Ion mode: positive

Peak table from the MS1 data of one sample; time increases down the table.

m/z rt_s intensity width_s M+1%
701.824 209 4.4e3 2 -
720.796 209 4.4e3 2 93
331.205 210 8.6e3 4 -
199.187 210 4.8e3 135 -
98.983 211 4.5e3 3 -
279.094 211 3.6e4 1 17
188.919 211 1.2e4 1 -
318.877 211 8.3e3 1 -
81.520 211 1.5e4 101 -
272.933 211 8.7e3 41 -
239.966 211 7.7e3 6 -
763.435 212 5.5e3 2 111
171.148 212 2.7e4 2 9
882.892 212 8.2e3 2 98
601.579 212 6.4e3 2 93
465.886 213 4.6e3 2 66
712.048 213 3.2e4 2 117
544.027 213 4.9e3 2 -
621.392 213 4.5e3 2 57
476.265 214 3.4e4 2 24
678.572 214 7.0e3 2 -
678.774 214 6.1e3 2 -
816.401 214 5.9e3 2 -
847.961 214 5.4e3 2 -
816.800 214 5.1e3 2 -
648.765 214 1.5e4 2 60
629.793 214 6.6e3 2 53
816.599 214 6.6e3 2 -
608.309 214 7.1e3 2 32
613.344 216 3.2e4 2 55
970.422 216 1.3e4 2 98
725.846 216 1.3e4 2 69
733.830 216 9.8e3 2 79
489.555 216 9.3e3 2 85
471.580 216 8.5e3 2 69
659.934 216 7.9e3 2 95
718.365 216 6.4e3 2 -
736.840 216 6.3e3 2 93
647.623 216 5.3e3 2 67
495.204 216 4.5e3 2 -
998.502 216 1.0e4 2 -
832.082 216 7.8e3 3 81
998.297 216 7.6e3 3 -
825.448 216 7.5e3 2 43
998.696 216 6.6e3 3 -
432.199 216 6.5e3 2 -
831.918 216 5.9e3 2 121
236.168 216 5.7e3 3 -
236.999 216 5.5e3 19 -
149.058 217 1.5e4 3 -
295.047 217 5.1e3 3 -
646.576 218 2.4e4 2 40
646.324 218 1.5e4 2 125
861.425 218 6.0e3 2 145
312.152 218 5.7e3 3 -
736.397 218 4.4e3 2 -
736.648 219 4.4e3 2 -
199.187 219 4.8e3 26 -
331.203 219 7.1e3 2 -
768.421 219 6.0e3 3 -
921.901 219 4.7e3 2 -
218.151 219 5.0e3 14 -
768.249 219 4.8e3 3 91
737.405 221 1.2e4 3 -
884.878 221 9.8e3 2 -
737.239 221 9.4e3 2 120
885.081 221 6.5e3 2 -
82.013 221 5.7e3 126 -
508.326 221 4.4e3 2 87
884.684 221 1.1e4 2 -
884.478 221 9.4e3 3 -
126.989 221 4.8e3 32 -
257.975 221 4.5e3 4 -
255.943 221 1.5e4 75 -
737.737 221 6.7e3 3 -
416.350 222 7.2e3 2 -
523.000 222 5.4e3 2 78
273.955 223 4.7e3 6 -
537.677 223 5.3e3 2 77
913.650 223 5.1e3 2 -
904.168 223 4.9e3 2 -
903.915 223 4.4e3 2 -
913.405 223 5.6e3 2 67
552.352 224 5.2e3 2 87
61.007 224 4.8e3 88 -
123.040 225 1.4e4 133 -
272.933 225 8.7e3 39 -
567.027 225 5.8e3 2 72
326.084 225 8.5e3 2 -
581.703 226 4.8e3 2 81
853.462 226 4.4e3 2 -
761.914 227 2.6e4 3 -
914.094 227 2.3e4 2 8
761.747 227 1.8e4 2 126
762.250 227 1.7e4 2 -
913.892 227 1.7e4 2 25
914.496 227 1.4e4 2 -
914.696 227 8.1e3 2 -
913.692 227 6.4e3 2 -
768.238 227 6.0e3 3 -
921.887 227 4.8e3 3 -
768.070 227 4.6e3 3 106
762.580 227 4.6e3 3 -
165.068 227 2.7e4 2 -
152.061 227 1.9e4 2 12
914.297 227 1.7e4 3 -
385.147 228 2.3e4 2 15
204.173 229 5.5e3 2 -
676.797 230 2.2e4 2 64
657.823 230 1.3e4 2 74
844.256 230 7.9e3 2 -
844.453 230 6.5e3 2 -
844.054 230 6.3e3 2 -
668.815 230 5.7e3 2 79
215.092 230 4.9e3 48 -
257.975 230 4.4e3 11 -
218.151 231 4.6e3 14 -
165.069 231 2.2e4 2 -
152.061 231 1.5e4 2 -
166.075 231 6.2e3 2 -
124.086 232 6.5e3 56 -
784.581 234 5.2e3 7 -
758.568 234 9.0e3 19 -
399.769 235 4.7e3 19 -
893.967 236 4.4e3 3 -
962.732 236 4.5e3 3 -
782.566 237 7.8e3 19 -
942.234 237 7.7e3 4 -
760.583 237 1.6e4 20 -
787.605 238 6.9e3 8 -
165.045 238 6.5e3 13 -
883.534 238 5.9e3 4 -
883.345 238 5.3e3 4 -
628.152 238 4.4e3 1 -
721.244 239 5.8e3 3 -
639.157 239 5.6e3 2 -
786.599 239 1.2e4 25 -
650.162 239 6.1e3 1 -
890.888 239 5.6e3 4 -
857.007 239 5.6e3 2 -
651.400 239 5.4e3 2 -
649.911 240 5.1e3 2 84
661.165 240 8.6e3 2 -
662.406 240 7.1e3 2 -
662.155 240 5.8e3 2 92
660.918 240 5.5e3 2 96
533.332 240 5.4e3 1 -
672.174 240 9.9e3 2 -
542.339 240 8.5e3 2 -
673.415 240 7.8e3 2 -
671.922 240 6.8e3 2 93
673.165 240 6.1e3 2 89
757.210 240 6.0e3 2 -
541.350 240 5.5e3 2 -
541.548 240 5.0e3 2 -
890.217 240 4.4e3 2 -
684.417 241 8.4e3 2 -
551.344 241 8.0e3 2 -
550.355 241 6.7e3 2 -
684.168 241 6.5e3 2 -
543.332 241 6.1e3 2 -
808.577 241 4.4e3 6 -
188.919 241 1.4e4 1 -
101.949 241 9.1e3 56 -
694.184 241 1.4e4 3 -
551.142 241 1.1e4 2 -
683.182 241 9.2e3 2 43
550.153 241 8.8e3 2 -
550.941 241 8.2e3 2 -
232.135 241 7.1e3 3 -
552.140 241 6.8e3 2 -
682.930 241 6.7e3 2 114
904.896 241 5.1e3 2 -
559.948 242 1.7e4 2 -
558.960 242 1.6e4 2 -
559.157 242 9.8e3 2 -
558.757 242 9.7e3 2 -
705.443 242 9.7e3 2 -
694.439 242 9.2e3 2 -
695.175 242 8.2e3 2 95
560.742 242 7.9e3 2 -
919.571 242 6.5e3 2 -
568.756 242 2.2e4 2 -
567.763 242 1.6e4 2 -
568.551 242 1.6e4 2 -
568.952 242 1.5e4 2 -
705.192 242 1.4e4 2 49
569.744 242 1.4e4 2 -
567.561 242 1.2e4 2 -
567.964 242 1.2e4 2 -
706.185 242 9.6e3 2 112
569.947 242 8.5e3 2 -
569.156 242 8.1e3 2 -
706.930 242 7.6e3 1 -
568.162 242 6.7e3 2 -
935.892 242 6.0e3 2 -
564.360 242 5.7e3 2 -
933.914 242 4.6e3 2 174
570.529 242 4.4e3 2 -
577.560 242 2.7e4 2 -
576.570 242 2.4e4 2 -
577.357 242 2.1e4 2 -
577.761 242 2.0e4 2 -
576.768 242 1.9e4 2 -
716.201 242 1.9e4 2 44
717.439 242 1.6e4 2 -
715.946 242 1.2e4 2 122
577.958 242 1.1e4 2 -
948.584 242 6.2e3 2 159
707.673 242 6.1e3 2 -
573.362 242 5.4e3 2 -
573.950 242 5.1e3 1 -
578.952 242 5.0e3 2 -
576.367 243 1.4e4 2 -
578.351 243 1.3e4 2 -
586.762 243 1.1e4 2 -
585.776 243 9.8e3 2 -
717.188 243 9.8e3 2 111
965.243 243 7.5e3 2 -
582.956 243 7.3e3 2 -
587.757 243 6.8e3 2 -
728.946 243 6.3e3 2 -
574.352 243 5.6e3 1 -
718.430 243 5.5e3 2 -
573.167 243 5.5e3 2 -
950.236 243 5.1e3 1 121
585.374 243 2.8e4 2 -
586.565 243 2.5e4 2 -
585.574 243 2.4e4 2 -
586.165 243 2.4e4 2 -
587.358 243 2.2e4 2 -
727.208 243 1.9e4 2 -
728.445 243 1.8e4 2 -
585.172 243 1.8e4 2 -
587.156 243 1.4e4 2 -
587.557 243 1.4e4 2 -
726.955 243 1.4e4 2 104
728.194 243 1.1e4 2 109
581.966 243 8.8e3 2 -
727.706 243 8.1e3 2 -
963.258 243 6.8e3 2 137
965.577 243 5.8e3 1 -
718.679 243 5.7e3 3 -
729.933 243 5.6e3 2 -
588.542 243 5.3e3 1 -
586.963 243 5.0e3 1 -
761.598 243 4.9e3 2 -
722.948 243 4.5e3 2 -
594.968 243 3.1e4 2 -
595.369 243 3.0e4 2 -
594.380 243 2.8e4 2 -
738.215 243 2.2e4 2 53
739.454 243 1.9e4 2 -
595.959 243 1.7e4 2 -
595.568 243 1.4e4 2 51
739.199 243 1.4e4 2 111
737.963 243 1.4e4 2 123
594.579 243 1.2e4 2 -
591.760 243 9.4e3 1 -
977.935 243 8.8e3 2 138
739.956 243 8.4e3 1 -
590.973 243 7.6e3 1 -
740.448 243 7.5e3 2 -
588.351 243 6.7e3 2 -
980.261 243 6.0e3 1 -
595.771 243 5.7e3 1 -
594.777 243 5.6e3 2 -
603.183 243 3.6e4 2 -
593.979 243 2.2e4 2 -
604.378 243 2.0e4 2 -
596.366 243 1.9e4 2 -
979.926 243 9.0e3 2 -
740.688 243 8.4e3 2 -
596.947 243 7.4e3 2 -
597.347 243 6.5e3 1 -
590.570 243 5.7e3 2 -
978.941 243 5.6e3 2 -
602.781 244 2.6e4 2 -
749.223 244 2.5e4 2 45
604.771 244 2.3e4 1 -
750.457 244 2.0e4 2 -
748.967 244 1.7e4 2 120
750.209 244 1.6e4 2 98
992.947 244 1.4e4 2 -
993.276 244 1.2e4 2 -
994.601 244 1.2e4 2 -
599.779 244 1.1e4 1 -
605.959 244 1.0e4 2 -
751.700 244 9.5e3 2 -
609.171 244 9.1e3 2 -
750.961 244 8.8e3 2 -
608.180 244 8.6e3 1 -
606.151 244 7.5e3 2 -
603.583 244 6.6e3 2 -
507.145 244 6.5e3 2 -
797.110 244 5.5e3 3 -
606.352 244 5.1e3 1 -
506.317 244 5.0e3 1 -
613.774 244 3.0e4 2 -
604.972 244 2.9e4 2 -
760.230 244 2.8e4 2 50
613.974 244 2.6e4 2 -
613.182 244 2.6e4 2 -
612.191 244 2.4e4 2 -
761.463 244 2.1e4 2 55
759.974 244 1.7e4 2 119
608.380 244 1.3e4 2 -
513.654 244 1.1e4 2 -
614.755 244 1.0e4 2 -
613.378 244 8.2e3 2 -
514.649 244 7.9e3 2 -
511.644 244 5.6e3 1 -
617.757 244 5.5e3 1 -
608.950 244 4.7e3 2 -
611.585 244 2.5e4 2 -
771.233 244 2.5e4 2 57
621.987 244 2.4e4 2 -
772.474 244 2.2e4 2 55
761.720 244 1.7e4 2 -
590.296 244 1.3e4 2 -
618.180 244 1.0e4 2 -
518.155 244 9.4e3 1 -
617.387 244 9.1e3 1 -
514.481 244 9.0e3 2 -
773.459 244 8.6e3 2 97
622.185 244 8.3e3 1 -
612.383 244 8.2e3 2 -
618.382 244 8.1e3 2 -
617.974 244 7.8e3 1 -
513.487 244 6.7e3 2 -
626.562 244 5.7e3 2 -
620.392 245 3.0e4 2 -
622.780 245 2.9e4 2 -
622.380 245 2.3e4 2 -
772.727 245 1.9e4 2 -
770.983 245 1.4e4 2 144
521.820 245 1.4e4 2 -
520.990 245 1.3e4 2 -
622.980 245 1.3e4 2 -
520.823 245 1.1e4 2 109
621.194 245 1.0e4 2 -
522.644 245 9.6e3 2 -
623.360 245 9.6e3 2 -
521.987 245 9.2e3 2 -
528.660 245 9.2e3 2 130
630.995 245 8.9e3 1 -
518.983 245 8.5e3 2 -
623.761 245 7.2e3 2 -
520.167 245 7.1e3 2 -
517.987 245 6.4e3 2 -
847.119 245 5.8e3 3 -
521.329 245 5.5e3 1 -
757.202 245 5.3e3 2 -
631.385 245 3.4e4 2 -
782.238 245 3.1e4 2 50
629.199 245 3.0e4 2 -
630.791 245 2.6e4 2 -
629.801 245 2.6e4 2 -
631.584 245 2.5e4 2 -
631.185 245 2.4e4 2 -
783.475 245 2.4e4 2 51
783.731 245 2.2e4 2 -
528.330 245 2.0e4 2 -
781.990 245 2.0e4 2 121
529.159 245 2.0e4 2 -
620.993 245 1.8e4 2 -
625.994 245 1.7e4 2 -
528.161 245 1.6e4 2 99
631.785 245 1.3e4 2 -
626.982 245 1.3e4 2 -
639.795 245 1.1e4 1 -
527.509 245 1.1e4 1 -
525.492 245 1.1e4 2 -
530.155 245 1.0e4 2 -
629.997 245 9.7e3 2 -
632.364 245 9.4e3 2 -
526.321 245 8.6e3 2 66
632.166 245 7.8e3 1 -
632.568 245 7.5e3 1 -
535.668 245 3.3e4 2 -
640.189 245 3.2e4 2 -
805.239 245 3.2e4 2 -
638.004 245 3.0e4 2 -
793.247 245 2.9e4 2 54
640.391 245 2.7e4 2 -
639.597 245 2.6e4 2 -
793.498 245 2.6e4 2 -
794.484 245 2.5e4 3 -
639.988 245 2.5e4 3 -
638.609 245 2.5e4 2 -
794.234 245 2.1e4 2 101
535.501 245 2.1e4 1 95
536.329 245 1.7e4 2 138
640.590 245 1.7e4 2 -
537.324 245 1.4e4 1 -
634.796 245 1.3e4 2 -
635.790 245 1.2e4 1 -
537.156 245 1.2e4 2 94
532.658 245 1.2e4 2 96
534.842 245 1.1e4 2 68
